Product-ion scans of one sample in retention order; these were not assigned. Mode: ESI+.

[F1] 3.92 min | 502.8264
  mz: 73.0305; rel: 7
  mz: 80.0565; rel: 8
  mz: 87.0460; rel: 7
  mz: 89.0620; rel: 81
  mz: 102.0703; rel: 15
  mz: 124.0844; rel: 14
  mz: 131.0730; rel: 5
  mz: 133.0891; rel: 100
  mz: 134.0921; rel: 7
  mz: 144.0800; rel: 6
  mz: 155.1023; rel: 9
  mz: 166.0937; rel: 7
  mz: 177.1167; rel: 43
  mz: 221.1423; rel: 7

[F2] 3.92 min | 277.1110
  mz: 91.0554; rel: 10
  mz: 95.0875; rel: 6
  mz: 105.0379; rel: 7
  mz: 105.0720; rel: 8
  mz: 107.0521; rel: 10
  mz: 129.0715; rel: 7
  mz: 131.0503; rel: 7
  mz: 177.0117; rel: 7
  mz: 177.1198; rel: 13
  mz: 197.0167; rel: 6
  mz: 211.0780; rel: 18
  mz: 225.0957; rel: 10
  mz: 237.0948; rel: 6
  mz: 277.1115; rel: 100

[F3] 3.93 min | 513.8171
  mz: 89.0618; rel: 59
  mz: 102.0702; rel: 10
  mz: 124.0839; rel: 12
  mz: 133.0889; rel: 100
  mz: 135.1196; rel: 10
  mz: 144.0810; rel: 26
  mz: 155.1034; rel: 10
  mz: 166.0948; rel: 9
  mz: 175.1518; rel: 9
  mz: 177.1165; rel: 43
  mz: 193.1625; rel: 20
  mz: 211.1738; rel: 21
  mz: 221.1426; rel: 9
  mz: 491.2687; rel: 7

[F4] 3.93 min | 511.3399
  mz: 87.0463; rel: 9
  mz: 89.0621; rel: 70
  mz: 102.0706; rel: 14
  mz: 124.0833; rel: 12
  mz: 133.0893; rel: 100
  mz: 144.0808; rel: 26
  mz: 155.1048; rel: 9
  mz: 166.0945; rel: 11
  mz: 177.1160; rel: 49
  mz: 221.1446; rel: 16
  mz: 251.0868; rel: 8
  mz: 284.1451; rel: 9
  mz: 491.2715; rel: 10
  mz: 509.2839; rel: 16

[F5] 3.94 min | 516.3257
  mz: 73.0310; rel: 19
  mz: 80.0571; rel: 16
  mz: 87.0460; rel: 13
  mz: 89.0625; rel: 100
  mz: 102.0705; rel: 28
  mz: 109.1036; rel: 14
  mz: 124.0849; rel: 22
  mz: 133.0891; rel: 89
  mz: 135.1212; rel: 21
  mz: 177.1162; rel: 41
  mz: 193.1634; rel: 30
  mz: 211.1743; rel: 29
  mz: 305.1422; rel: 12
  mz: 513.2870; rel: 18

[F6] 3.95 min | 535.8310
  mz: 87.0467; rel: 8
  mz: 89.0620; rel: 69
  mz: 102.0696; rel: 10
  mz: 124.0838; rel: 10
  mz: 133.0892; rel: 100
  mz: 134.0913; rel: 6
  mz: 144.0801; rel: 34
  mz: 155.1038; rel: 10
  mz: 166.0945; rel: 19
  mz: 177.1163; rel: 52
  mz: 188.1081; rel: 9
  mz: 221.1430; rel: 16
  mz: 513.2898; rel: 6
  mz: 533.3067; rel: 7

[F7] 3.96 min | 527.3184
  mz: 80.0574; rel: 7
  mz: 87.0455; rel: 10
  mz: 89.0622; rel: 69
  mz: 102.0703; rel: 16
  mz: 124.0840; rel: 13
  mz: 133.0891; rel: 100
  mz: 134.0922; rel: 7
  mz: 144.0794; rel: 18
  mz: 146.0985; rel: 6
  mz: 155.1044; rel: 9
  mz: 175.1018; rel: 6
  mz: 177.1162; rel: 42
  mz: 211.1383; rel: 8
  mz: 221.1439; rel: 10

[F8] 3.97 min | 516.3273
  mz: 73.0305; rel: 19
  mz: 80.0574; rel: 26
  mz: 87.0463; rel: 30
  mz: 89.0620; rel: 99
  mz: 102.0713; rel: 32
  mz: 124.0837; rel: 28
  mz: 133.0887; rel: 100
  mz: 146.0960; rel: 15
  mz: 155.1047; rel: 10
  mz: 177.1171; rel: 23
  mz: 259.0951; rel: 9
  mz: 277.1020; rel: 9
  mz: 305.1406; rel: 68
  mz: 306.1490; rel: 10

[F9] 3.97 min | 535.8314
  mz: 87.0462; rel: 13
  mz: 89.0620; rel: 71
  mz: 102.0697; rel: 13
  mz: 124.0838; rel: 19
  mz: 133.0891; rel: 100
  mz: 134.0925; rel: 13
  mz: 144.0802; rel: 25
  mz: 155.1032; rel: 12
  mz: 166.0952; rel: 19
  mz: 177.1166; rel: 50
  mz: 188.1079; rel: 9
  mz: 221.1443; rel: 15
  mz: 277.1035; rel: 9
  mz: 337.1097; rel: 12

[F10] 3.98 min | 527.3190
  mz: 73.0298; rel: 9
  mz: 87.0470; rel: 15
  mz: 89.0625; rel: 75
  mz: 102.0706; rel: 12
  mz: 124.0838; rel: 18
  mz: 133.0893; rel: 100
  mz: 144.0804; rel: 14
  mz: 146.0974; rel: 9
  mz: 177.1174; rel: 35
  mz: 181.0573; rel: 10
  mz: 221.1438; rel: 11
  mz: 277.1010; rel: 14
  mz: 525.3134; rel: 16
  mz: 527.3144; rel: 8

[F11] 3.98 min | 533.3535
  mz: 87.0466; rel: 18
  mz: 89.0623; rel: 80
  mz: 102.0704; rel: 20
  mz: 124.0834; rel: 29
  mz: 133.0888; rel: 100
  mz: 166.0926; rel: 15
  mz: 177.1162; rel: 44
  mz: 221.1452; rel: 16
  mz: 233.0822; rel: 16
  mz: 259.0937; rel: 11
  mz: 277.1025; rel: 15
  mz: 325.1342; rel: 13
  mz: 325.1721; rel: 10
  mz: 337.1151; rel: 11

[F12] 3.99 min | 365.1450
  mz: 107.0502; rel: 26
  mz: 149.0622; rel: 21
  mz: 153.0973; rel: 13
  mz: 249.1153; rel: 14
  mz: 259.0895; rel: 19
  mz: 271.0920; rel: 15
  mz: 277.1043; rel: 23
  mz: 299.0897; rel: 32
  mz: 317.0963; rel: 43
  mz: 347.1917; rel: 22
  mz: 349.2062; rel: 25
  mz: 363.1866; rel: 43
  mz: 363.2240; rel: 55
  mz: 365.1490; rel: 100

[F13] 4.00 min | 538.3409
  mz: 73.0310; rel: 16
  mz: 80.0582; rel: 19
  mz: 87.0459; rel: 18
  mz: 89.0622; rel: 79
  mz: 90.0663; rel: 9
  mz: 102.0703; rel: 33
  mz: 124.0837; rel: 26
  mz: 133.0889; rel: 100
  mz: 146.0986; rel: 8
  mz: 155.1032; rel: 11
  mz: 177.1171; rel: 34
  mz: 325.1341; rel: 8
  mz: 337.1143; rel: 17
  mz: 535.3015; rel: 11

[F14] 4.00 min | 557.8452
  mz: 89.0621; rel: 60
  mz: 102.0699; rel: 11
  mz: 124.0838; rel: 11
  mz: 131.0732; rel: 7
  mz: 133.0894; rel: 100
  mz: 134.0931; rel: 7
  mz: 144.0801; rel: 26
  mz: 155.1034; rel: 9
  mz: 166.0950; rel: 19
  mz: 177.1160; rel: 43
  mz: 188.1095; rel: 8
  mz: 221.1436; rel: 15
  mz: 259.0913; rel: 11
  mz: 277.1027; rel: 18

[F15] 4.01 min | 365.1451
  mz: 105.0364; rel: 16
  mz: 107.0501; rel: 17
  mz: 135.0855; rel: 16
  mz: 149.0627; rel: 18
  mz: 167.0742; rel: 15
  mz: 215.0309; rel: 19
  mz: 243.0992; rel: 14
  mz: 261.1082; rel: 14
  mz: 347.1891; rel: 22
  mz: 349.2059; rel: 26
  mz: 363.1469; rel: 16
  mz: 363.1891; rel: 47
  mz: 363.2243; rel: 37
  mz: 365.1454; rel: 100

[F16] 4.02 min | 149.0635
  mz: 77.0420; rel: 24
  mz: 95.0520; rel: 36
  mz: 96.0532; rel: 3
  mz: 103.0572; rel: 5
  mz: 105.0373; rel: 100
  mz: 106.0441; rel: 6
  mz: 131.0511; rel: 2
  mz: 149.0632; rel: 17

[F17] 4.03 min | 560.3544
  mz: 73.0307; rel: 6
  mz: 80.0572; rel: 10
  mz: 87.0467; rel: 11
  mz: 89.0624; rel: 58
  mz: 102.0699; rel: 30
  mz: 111.0746; rel: 7
  mz: 124.0831; rel: 16
  mz: 133.0896; rel: 100
  mz: 134.0915; rel: 8
  mz: 146.0966; rel: 9
  mz: 155.1031; rel: 13
  mz: 177.1169; rel: 28
  mz: 337.1140; rel: 29
  mz: 557.3145; rel: 7

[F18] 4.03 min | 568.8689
  mz: 87.0468; rel: 12
  mz: 89.0622; rel: 60
  mz: 102.0700; rel: 19
  mz: 124.0837; rel: 13
  mz: 131.0734; rel: 6
  mz: 133.0894; rel: 100
  mz: 134.0917; rel: 7
  mz: 144.0804; rel: 12
  mz: 146.0973; rel: 6
  mz: 155.1031; rel: 10
  mz: 166.0953; rel: 7
  mz: 177.1168; rel: 52
  mz: 221.1453; rel: 10
  mz: 567.3168; rel: 11

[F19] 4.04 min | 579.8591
  mz: 89.0624; rel: 67
  mz: 102.0707; rel: 11
  mz: 124.0836; rel: 11
  mz: 133.0892; rel: 100
  mz: 144.0805; rel: 25
  mz: 155.1032; rel: 8
  mz: 166.0949; rel: 27
  mz: 175.1008; rel: 7
  mz: 177.1169; rel: 50
  mz: 188.1083; rel: 13
  mz: 221.1434; rel: 19
  mz: 267.1637; rel: 9
  mz: 337.1138; rel: 10
  mz: 577.3378; rel: 8

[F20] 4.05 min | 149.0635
  mz: 77.0411; rel: 28
  mz: 78.0457; rel: 3
  mz: 95.0518; rel: 43
  mz: 103.0572; rel: 3
  mz: 105.0378; rel: 100
  mz: 106.0438; rel: 7
  mz: 149.0633; rel: 19

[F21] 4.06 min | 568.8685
  mz: 87.0455; rel: 13
  mz: 89.0626; rel: 59
  mz: 102.0692; rel: 16
  mz: 133.0898; rel: 100
  mz: 146.0971; rel: 11
  mz: 166.0973; rel: 9
  mz: 177.1147; rel: 34
  mz: 181.0520; rel: 11
  mz: 184.0777; rel: 10
  mz: 261.1109; rel: 9
  mz: 337.1121; rel: 13
  mz: 359.1575; rel: 9
  mz: 361.1724; rel: 11
  mz: 567.3215; rel: 32

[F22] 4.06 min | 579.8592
  mz: 73.0323; rel: 10
  mz: 80.0556; rel: 10
  mz: 87.0464; rel: 10
  mz: 89.0623; rel: 56
  mz: 102.0713; rel: 25
  mz: 124.0838; rel: 25
  mz: 133.0895; rel: 100
  mz: 144.0802; rel: 8
  mz: 146.0972; rel: 14
  mz: 155.1010; rel: 11
  mz: 177.1174; rel: 45
  mz: 221.1444; rel: 9
  mz: 267.1628; rel: 16
  mz: 337.1134; rel: 22

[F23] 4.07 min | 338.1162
  mz: 91.0605; rel: 54
  mz: 105.0355; rel: 97
  mz: 107.0523; rel: 88
  mz: 119.0878; rel: 100
  mz: 121.0686; rel: 56
  mz: 147.0459; rel: 53
  mz: 149.0610; rel: 52
  mz: 163.0823; rel: 69
  mz: 165.0919; rel: 63
  mz: 197.0167; rel: 61
  mz: 215.0269; rel: 99
  mz: 285.0762; rel: 69
  mz: 320.2304; rel: 78
  mz: 336.1906; rel: 88

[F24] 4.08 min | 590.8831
  mz: 87.0472; rel: 12
  mz: 89.0625; rel: 75
  mz: 102.0714; rel: 10
  mz: 107.0516; rel: 12
  mz: 124.0842; rel: 14
  mz: 133.0894; rel: 100
  mz: 144.0803; rel: 11
  mz: 146.0968; rel: 8
  mz: 155.1038; rel: 12
  mz: 177.1166; rel: 37
  mz: 221.1448; rel: 13
  mz: 307.1776; rel: 12
  mz: 337.1133; rel: 8
  mz: 349.1884; rel: 8

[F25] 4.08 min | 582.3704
  mz: 80.0574; rel: 17
  mz: 87.0462; rel: 11
  mz: 89.0619; rel: 80
  mz: 102.0701; rel: 27
  mz: 124.0847; rel: 21
  mz: 131.0743; rel: 11
  mz: 133.0889; rel: 100
  mz: 146.0973; rel: 13
  mz: 155.1017; rel: 10
  mz: 177.1176; rel: 32
  mz: 267.1630; rel: 26
  mz: 317.1247; rel: 12
  mz: 337.1120; rel: 23
  mz: 579.3292; rel: 17

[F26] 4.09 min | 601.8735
  mz: 87.0463; rel: 10
  mz: 89.0626; rel: 61
  mz: 102.0704; rel: 11
  mz: 124.0842; rel: 17
  mz: 133.0893; rel: 100
  mz: 134.0934; rel: 7
  mz: 144.0813; rel: 30
  mz: 146.0979; rel: 11
  mz: 155.1046; rel: 11
  mz: 166.0946; rel: 19
  mz: 177.1172; rel: 51
  mz: 221.1441; rel: 10
  mz: 291.1668; rel: 7
  mz: 337.1165; rel: 6

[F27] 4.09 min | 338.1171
  mz: 85.0672; rel: 33
  mz: 105.0360; rel: 33
  mz: 107.0533; rel: 44
  mz: 119.0521; rel: 35
  mz: 139.0559; rel: 39
  mz: 147.0865; rel: 42
  mz: 153.0967; rel: 34
  mz: 163.0811; rel: 37
  mz: 207.0541; rel: 38
  mz: 215.0299; rel: 39
  mz: 296.1749; rel: 65
  mz: 297.1667; rel: 33
  mz: 336.1987; rel: 50
  mz: 338.1164; rel: 100

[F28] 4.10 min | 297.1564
  mz: 91.0568; rel: 20
  mz: 105.0728; rel: 11
  mz: 107.0519; rel: 57
  mz: 119.0523; rel: 16
  mz: 120.0601; rel: 35
  mz: 129.0732; rel: 34
  mz: 133.0683; rel: 31
  mz: 135.0477; rel: 55
  mz: 137.0631; rel: 14
  mz: 144.0970; rel: 13
  mz: 225.0968; rel: 100
  mz: 226.1000; rel: 16
  mz: 227.1118; rel: 15
  mz: 279.1451; rel: 10

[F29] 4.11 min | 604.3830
  mz: 73.0316; rel: 12
  mz: 87.0477; rel: 10
  mz: 89.0624; rel: 73
  mz: 102.0704; rel: 28
  mz: 124.0837; rel: 16
  mz: 131.0735; rel: 11
  mz: 133.0891; rel: 100
  mz: 155.1032; rel: 13
  mz: 177.1176; rel: 29
  mz: 289.1500; rel: 16
  mz: 291.1652; rel: 10
  mz: 297.1560; rel: 21
  mz: 337.1192; rel: 11
  mz: 365.1452; rel: 14

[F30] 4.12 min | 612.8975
  mz: 89.0623; rel: 48
  mz: 102.0706; rel: 16
  mz: 133.0544; rel: 31
  mz: 133.0894; rel: 100
  mz: 177.1179; rel: 35
  mz: 211.0816; rel: 19
  mz: 281.1605; rel: 99
  mz: 282.1618; rel: 17
  mz: 283.1765; rel: 16
  mz: 297.1564; rel: 21
  mz: 305.1621; rel: 32
  mz: 337.1159; rel: 21
  mz: 347.1734; rel: 19
  mz: 611.3522; rel: 26

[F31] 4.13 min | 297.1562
  mz: 91.0567; rel: 23
  mz: 105.0725; rel: 9
  mz: 107.0518; rel: 85
  mz: 119.0519; rel: 18
  mz: 120.0597; rel: 37
  mz: 129.0731; rel: 36
  mz: 133.0681; rel: 34
  mz: 135.0475; rel: 54
  mz: 137.0631; rel: 15
  mz: 144.0969; rel: 13
  mz: 211.0803; rel: 11
  mz: 225.0965; rel: 100
  mz: 226.1000; rel: 16
  mz: 227.1108; rel: 13

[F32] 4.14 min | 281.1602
  mz: 107.0520; rel: 48
  mz: 131.0526; rel: 8
  mz: 132.0598; rel: 10
  mz: 165.0743; rel: 9
  mz: 183.0856; rel: 12
  mz: 193.0688; rel: 8
  mz: 197.0649; rel: 26
  mz: 199.0788; rel: 12
  mz: 207.0858; rel: 9
  mz: 211.0807; rel: 100
  mz: 212.0847; rel: 10
  mz: 225.0967; rel: 18
  mz: 235.2232; rel: 8
  mz: 263.2181; rel: 25

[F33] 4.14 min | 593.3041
  mz: 107.0522; rel: 14
  mz: 123.0471; rel: 10
  mz: 281.1595; rel: 16
  mz: 283.1391; rel: 21
  mz: 295.1398; rel: 100
  mz: 296.1444; rel: 24
  mz: 297.1521; rel: 11
  mz: 299.0634; rel: 10
  mz: 309.1588; rel: 8
  mz: 313.1495; rel: 31
  mz: 337.1133; rel: 8
  mz: 365.1448; rel: 65
  mz: 365.2020; rel: 14
  mz: 366.1499; rel: 10

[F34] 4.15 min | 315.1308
  mz: 105.0361; rel: 37
  mz: 105.0727; rel: 3
  mz: 106.0390; rel: 3
  mz: 107.0519; rel: 26
  mz: 108.0544; rel: 1
  mz: 121.0698; rel: 2
  mz: 133.0687; rel: 21
  mz: 149.0633; rel: 100
  mz: 150.0673; rel: 8
  mz: 211.0807; rel: 9
  mz: 237.0958; rel: 3
  mz: 249.0962; rel: 2
  mz: 259.1183; rel: 2
  mz: 277.1310; rel: 1

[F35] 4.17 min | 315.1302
  mz: 105.0363; rel: 37
  mz: 105.0728; rel: 4
  mz: 106.0385; rel: 2
  mz: 107.0518; rel: 22
  mz: 119.0515; rel: 3
  mz: 133.0679; rel: 14
  mz: 147.0474; rel: 13
  mz: 149.0632; rel: 100
  mz: 150.0670; rel: 10
  mz: 199.0778; rel: 2
  mz: 211.0816; rel: 10
  mz: 237.0968; rel: 4
  mz: 259.1193; rel: 2
  mz: 277.1264; rel: 2

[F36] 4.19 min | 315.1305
  mz: 105.0360; rel: 35
  mz: 105.0732; rel: 2
  mz: 106.0388; rel: 2
  mz: 107.0517; rel: 7
  mz: 119.0521; rel: 5
  mz: 133.0676; rel: 9
  mz: 134.0707; rel: 1
  mz: 147.0474; rel: 17
  mz: 148.0516; rel: 3
  mz: 149.0633; rel: 100
  mz: 150.0669; rel: 8
  mz: 163.0798; rel: 2
  mz: 211.0816; rel: 3
  mz: 237.0945; rel: 1

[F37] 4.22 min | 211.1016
  mz: 77.0405; rel: 6
  mz: 95.0503; rel: 12
  mz: 95.0899; rel: 3
  mz: 96.9961; rel: 3
  mz: 105.0365; rel: 100
  mz: 106.0393; rel: 10
  mz: 115.0097; rel: 4
  mz: 133.0215; rel: 4
  mz: 149.0635; rel: 50
  mz: 150.0658; rel: 8
  mz: 183.0749; rel: 3
  mz: 185.0875; rel: 6
  mz: 201.0819; rel: 3
  mz: 203.0998; rel: 10

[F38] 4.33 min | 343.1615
  mz: 105.0358; rel: 100
  mz: 106.0403; rel: 10
  mz: 107.0884; rel: 12
  mz: 109.0655; rel: 11
  mz: 123.0833; rel: 13
  mz: 125.0990; rel: 11
  mz: 133.0308; rel: 26
  mz: 137.0623; rel: 50
  mz: 149.1002; rel: 12
  mz: 151.0430; rel: 21
  mz: 163.0792; rel: 93
  mz: 164.0813; rel: 10
  mz: 166.0662; rel: 37
  mz: 211.1730; rel: 14

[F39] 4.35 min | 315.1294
  mz: 105.0362; rel: 38
  mz: 106.0387; rel: 3
  mz: 107.0525; rel: 2
  mz: 125.0623; rel: 3
  mz: 131.0517; rel: 4
  mz: 132.0593; rel: 4
  mz: 149.0629; rel: 100
  mz: 150.0666; rel: 10
  mz: 209.1220; rel: 3
  mz: 211.0802; rel: 12
  mz: 212.0864; rel: 3
  mz: 225.0604; rel: 6
  mz: 237.0943; rel: 2
  mz: 253.1281; rel: 7

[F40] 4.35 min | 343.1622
  mz: 95.0506; rel: 11
  mz: 105.0361; rel: 100
  mz: 106.0397; rel: 10
  mz: 107.0506; rel: 11
  mz: 109.0673; rel: 8
  mz: 131.0888; rel: 9
  mz: 133.0310; rel: 18
  mz: 137.0633; rel: 54
  mz: 151.0415; rel: 13
  mz: 163.0792; rel: 83
  mz: 164.0810; rel: 13
  mz: 165.0577; rel: 10
  mz: 166.0660; rel: 35
  mz: 167.0703; rel: 9

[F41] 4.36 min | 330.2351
  mz: 95.0876; rel: 3
  mz: 97.0685; rel: 3
  mz: 105.0363; rel: 22
  mz: 123.0836; rel: 2
  mz: 125.0618; rel: 9
  mz: 127.1149; rel: 4
  mz: 149.0632; rel: 100
  mz: 149.1004; rel: 2
  mz: 150.0664; rel: 7
  mz: 163.1152; rel: 4
  mz: 191.1108; rel: 5
  mz: 209.1215; rel: 26
  mz: 215.0713; rel: 2
  mz: 295.1979; rel: 2

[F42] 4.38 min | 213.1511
  mz: 77.0410; rel: 11
  mz: 81.0721; rel: 2
  mz: 93.0704; rel: 4
  mz: 95.0514; rel: 18
  mz: 105.0364; rel: 100
  mz: 105.0746; rel: 4
  mz: 106.0411; rel: 12
  mz: 109.0703; rel: 2
  mz: 125.0625; rel: 2
  mz: 137.1010; rel: 2
  mz: 149.0638; rel: 50
  mz: 150.0667; rel: 9
  mz: 157.0187; rel: 2
  mz: 181.0885; rel: 3

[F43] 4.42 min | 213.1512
  mz: 77.0413; rel: 6
  mz: 93.0709; rel: 5
  mz: 95.0499; rel: 12
  mz: 95.0867; rel: 2
  mz: 105.0363; rel: 100
  mz: 105.0713; rel: 2
  mz: 106.0395; rel: 10
  mz: 125.0975; rel: 2
  mz: 133.1048; rel: 7
  mz: 135.1198; rel: 4
  mz: 149.0629; rel: 48
  mz: 150.0674; rel: 7
  mz: 189.0515; rel: 3

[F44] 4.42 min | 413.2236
  mz: 91.0568; rel: 10
  mz: 121.0673; rel: 8
  mz: 125.0995; rel: 11
  mz: 131.0881; rel: 22
  mz: 135.0811; rel: 9
  mz: 149.0991; rel: 29
  mz: 211.1517; rel: 8
  mz: 231.1054; rel: 11
  mz: 273.1035; rel: 9
  mz: 291.1270; rel: 39
  mz: 351.1481; rel: 47
  mz: 352.1511; rel: 10
  mz: 411.1697; rel: 36
  mz: 413.2230; rel: 100

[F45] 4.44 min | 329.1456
  mz: 95.0888; rel: 6
  mz: 105.0356; rel: 27
  mz: 107.0534; rel: 4
  mz: 109.1037; rel: 7
  mz: 144.1417; rel: 11
  mz: 149.0633; rel: 100
  mz: 209.1234; rel: 5
  mz: 215.0764; rel: 13
  mz: 227.0741; rel: 5
  mz: 229.0513; rel: 5
  mz: 241.0540; rel: 27
  mz: 243.0684; rel: 10
  mz: 311.1367; rel: 46
  mz: 312.1353; rel: 11

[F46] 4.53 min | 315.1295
  mz: 95.0515; rel: 2
  mz: 105.0358; rel: 34
  mz: 106.0373; rel: 1
  mz: 107.0515; rel: 26
  mz: 108.0542; rel: 3
  mz: 121.0312; rel: 11
  mz: 125.0984; rel: 1
  mz: 137.0623; rel: 1
  mz: 149.0630; rel: 100
  mz: 150.0663; rel: 10
  mz: 159.0841; rel: 2
  mz: 161.0998; rel: 1
  mz: 212.2057; rel: 3
  mz: 215.0270; rel: 2

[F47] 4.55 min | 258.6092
  mz: 95.0510; rel: 5
  mz: 105.0363; rel: 100
  mz: 106.0398; rel: 12
  mz: 160.9949; rel: 12
  mz: 163.0787; rel: 34
  mz: 164.0825; rel: 5
  mz: 179.0061; rel: 28
  mz: 197.0167; rel: 42
  mz: 198.0193; rel: 5
  mz: 211.0332; rel: 5
  mz: 215.0275; rel: 73
  mz: 216.0316; rel: 6
  mz: 229.0436; rel: 3
  mz: 233.0371; rel: 5

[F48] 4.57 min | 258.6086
  mz: 77.0410; rel: 3
  mz: 95.0517; rel: 5
  mz: 105.0359; rel: 100
  mz: 106.0394; rel: 10
  mz: 160.9938; rel: 5
  mz: 163.0794; rel: 35
  mz: 164.0838; rel: 8
  mz: 179.0051; rel: 16
  mz: 180.0097; rel: 3
  mz: 197.0168; rel: 36
  mz: 209.0753; rel: 3
  mz: 211.0311; rel: 3
  mz: 215.0275; rel: 51
  mz: 216.0292; rel: 4

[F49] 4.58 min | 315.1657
  mz: 105.0361; rel: 34
  mz: 106.0386; rel: 2
  mz: 107.0521; rel: 11
  mz: 121.0309; rel: 30
  mz: 122.0352; rel: 2
  mz: 149.0629; rel: 100
  mz: 150.0662; rel: 9
  mz: 159.0846; rel: 5
  mz: 161.0991; rel: 5
  mz: 197.0167; rel: 2
  mz: 209.0646; rel: 8
  mz: 215.0290; rel: 2
  mz: 225.0580; rel: 3
  mz: 295.1403; rel: 3

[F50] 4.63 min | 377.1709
  mz: 105.0358; rel: 23
  mz: 145.0737; rel: 8
  mz: 160.9952; rel: 9
  mz: 179.0060; rel: 22
  mz: 191.0628; rel: 9
  mz: 197.0166; rel: 42
  mz: 197.0880; rel: 22
  mz: 206.0927; rel: 13
  mz: 209.0728; rel: 11
  mz: 215.0276; rel: 69
  mz: 258.1076; rel: 100
  mz: 277.0812; rel: 9
  mz: 295.0921; rel: 53
  mz: 313.1033; rel: 28

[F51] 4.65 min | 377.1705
  mz: 105.0366; rel: 27
  mz: 145.0739; rel: 11
  mz: 160.9951; rel: 9
  mz: 179.0059; rel: 23
  mz: 191.0633; rel: 11
  mz: 197.0163; rel: 45
  mz: 197.0881; rel: 24
  mz: 206.0930; rel: 16
  mz: 209.0728; rel: 10
  mz: 215.0275; rel: 81
  mz: 258.1073; rel: 100
  mz: 277.0814; rel: 13
  mz: 295.0919; rel: 51
  mz: 313.1025; rel: 34

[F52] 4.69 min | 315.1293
  mz: 105.0359; rel: 5
  mz: 129.0726; rel: 6
  mz: 149.0628; rel: 12
  mz: 197.0640; rel: 6
  mz: 198.0707; rel: 6
  mz: 199.0790; rel: 15
  mz: 211.0795; rel: 6
  mz: 213.0594; rel: 9
  mz: 225.0592; rel: 31
  mz: 226.0628; rel: 5
  mz: 227.0749; rel: 12
  mz: 241.0910; rel: 14
  mz: 295.1389; rel: 100
  mz: 296.1425; rel: 24

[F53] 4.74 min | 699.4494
  mz: 247.0901; rel: 4
  mz: 353.2363; rel: 13
  mz: 354.2388; rel: 3
  mz: 367.1895; rel: 7
  mz: 367.2181; rel: 7
  mz: 369.1076; rel: 2
  mz: 369.2024; rel: 100
  mz: 370.2048; rel: 19
  mz: 371.2071; rel: 3
  mz: 385.1955; rel: 5
  mz: 387.2135; rel: 58
  mz: 388.2176; rel: 10
  mz: 389.2071; rel: 3
  mz: 699.4471; rel: 13

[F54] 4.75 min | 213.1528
  mz: 77.0409; rel: 8
  mz: 81.0715; rel: 3
  mz: 95.0508; rel: 12
  mz: 105.0359; rel: 100
  mz: 106.0393; rel: 11
  mz: 107.0524; rel: 3
  mz: 107.0890; rel: 3
  mz: 131.0882; rel: 3
  mz: 133.1047; rel: 3
  mz: 149.0626; rel: 46
  mz: 150.0664; rel: 12

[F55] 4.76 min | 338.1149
  mz: 93.0718; rel: 15
  mz: 95.0895; rel: 30
  mz: 107.0512; rel: 16
  mz: 121.0679; rel: 16
  mz: 123.0833; rel: 15
  mz: 145.1044; rel: 27
  mz: 149.0669; rel: 19
  mz: 153.0935; rel: 17
  mz: 215.0247; rel: 18
  mz: 219.0887; rel: 19
  mz: 281.1212; rel: 100
  mz: 297.1562; rel: 18
  mz: 336.1906; rel: 15
  mz: 338.1153; rel: 24

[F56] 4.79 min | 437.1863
  mz: 133.1039; rel: 4
  mz: 157.1038; rel: 2
  mz: 175.1158; rel: 12
  mz: 176.1190; rel: 2
  mz: 235.1374; rel: 22
  mz: 236.1404; rel: 3
  mz: 317.1435; rel: 6
  mz: 347.1209; rel: 2
  mz: 377.1655; rel: 14
  mz: 378.1694; rel: 2
  mz: 435.1712; rel: 100
  mz: 435.2470; rel: 8
  mz: 435.2772; rel: 8
  mz: 437.1815; rel: 9

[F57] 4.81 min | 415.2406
  mz: 81.0722; rel: 6
  mz: 83.0883; rel: 22
  mz: 97.1032; rel: 54
  mz: 107.0881; rel: 19
  mz: 109.1036; rel: 8
  mz: 125.0992; rel: 100
  mz: 126.1017; rel: 7
  mz: 133.1043; rel: 6
  mz: 149.0629; rel: 11
  mz: 153.0939; rel: 12
  mz: 171.1053; rel: 27
  mz: 189.1158; rel: 42
  mz: 227.1323; rel: 37
  mz: 415.2431; rel: 29

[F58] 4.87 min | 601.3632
  mz: 107.0511; rel: 100
  mz: 108.0546; rel: 8
  mz: 121.0665; rel: 1
  mz: 133.0674; rel: 7
  mz: 147.0833; rel: 9
  mz: 148.0866; rel: 1
  mz: 175.1155; rel: 1
  mz: 189.1309; rel: 33
  mz: 190.1340; rel: 5
  mz: 265.1631; rel: 1
  mz: 283.1745; rel: 80
  mz: 284.1776; rel: 17
  mz: 285.1821; rel: 2
  mz: 365.1440; rel: 2

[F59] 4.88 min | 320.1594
  mz: 107.0511; rel: 100
  mz: 147.0833; rel: 8
  mz: 170.0702; rel: 65
  mz: 179.0761; rel: 26
  mz: 188.0813; rel: 31
  mz: 197.0854; rel: 10
  mz: 231.0747; rel: 7
  mz: 233.0887; rel: 12
  mz: 249.0852; rel: 23
  mz: 251.1002; rel: 25
  mz: 253.0784; rel: 7
  mz: 267.0952; rel: 48
  mz: 268.0977; rel: 8
  mz: 269.1094; rel: 7

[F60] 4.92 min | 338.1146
  mz: 81.0731; rel: 26
  mz: 105.0402; rel: 32
  mz: 107.0496; rel: 44
  mz: 109.0676; rel: 26
  mz: 121.0668; rel: 23
  mz: 131.0053; rel: 23
  mz: 131.0902; rel: 22
  mz: 135.0847; rel: 26
  mz: 149.0981; rel: 47
  mz: 163.1150; rel: 26
  mz: 187.1154; rel: 21
  mz: 197.0152; rel: 47
  mz: 215.0249; rel: 59
  mz: 338.1147; rel: 100

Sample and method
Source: Homo sapiens
Instrument: maXis
Preparation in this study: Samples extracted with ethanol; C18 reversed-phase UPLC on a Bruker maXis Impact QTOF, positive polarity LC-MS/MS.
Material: oral cavity swab
Method: C18 RP-UPLC maXis Impact positive mode
Clinical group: healthy late preterm infant
Keywords: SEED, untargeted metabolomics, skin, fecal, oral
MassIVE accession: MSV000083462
